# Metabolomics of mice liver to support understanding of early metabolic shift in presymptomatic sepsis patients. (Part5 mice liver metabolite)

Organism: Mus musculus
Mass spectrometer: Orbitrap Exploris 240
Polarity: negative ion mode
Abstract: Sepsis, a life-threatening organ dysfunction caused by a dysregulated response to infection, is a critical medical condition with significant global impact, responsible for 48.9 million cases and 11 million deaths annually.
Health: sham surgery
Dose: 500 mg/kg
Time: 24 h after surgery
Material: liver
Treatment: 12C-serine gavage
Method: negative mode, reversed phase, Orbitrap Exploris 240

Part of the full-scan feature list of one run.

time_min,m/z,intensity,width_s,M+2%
5.53,322.998,6.4e4,3,-
5.53,306.028,5.6e4,3,-
5.53,546.254,5.5e4,3,-
5.53,766.040,5.5e4,3,-
5.53,301.989,5.5e4,3,-
5.53,378.008,5.0e4,3,-
5.53,302.080,4.9e4,3,-
5.53,508.010,4.6e4,3,-
5.53,473.989,4.6e4,3,-
5.54,307.016,3.7e5,4,-
5.54,357.226,3.4e5,3,-
5.54,310.118,2.3e5,3,-
5.54,274.141,2.3e5,3,-
5.54,388.134,1.8e5,3,-
5.54,316.038,1.1e5,4,-
5.54,563.243,8.3e4,3,-
5.54,312.114,7.9e4,3,-
5.54,346.162,7.2e4,3,-
5.54,557.155,5.8e4,3,-
5.54,375.003,5.7e4,3,-
5.54,388.173,5.7e4,3,-
5.54,434.980,5.1e4,3,-
5.55,320.173,2.3e5,3,-
5.55,504.106,9.1e4,3,-
5.55,143.935,8.4e4,42,-
5.56,601.197,3.7e5,2,-
5.56,371.266,2.3e5,3,-
5.56,555.192,1.5e5,2,-
5.56,392.128,1.4e5,3,-
5.56,426.089,1.2e5,3,-
5.56,188.941,1.2e5,10,-
5.56,435.112,1.1e5,3,-
5.56,665.830,9.2e4,3,-
5.56,434.122,7.5e4,2,-
5.56,316.152,7.3e4,3,-
5.56,213.124,7.2e4,20,-
5.56,427.096,6.2e4,3,-
5.56,481.117,5.6e4,2,-
5.57,419.046,3.7e5,3,-
5.57,467.933,3.5e5,3,-
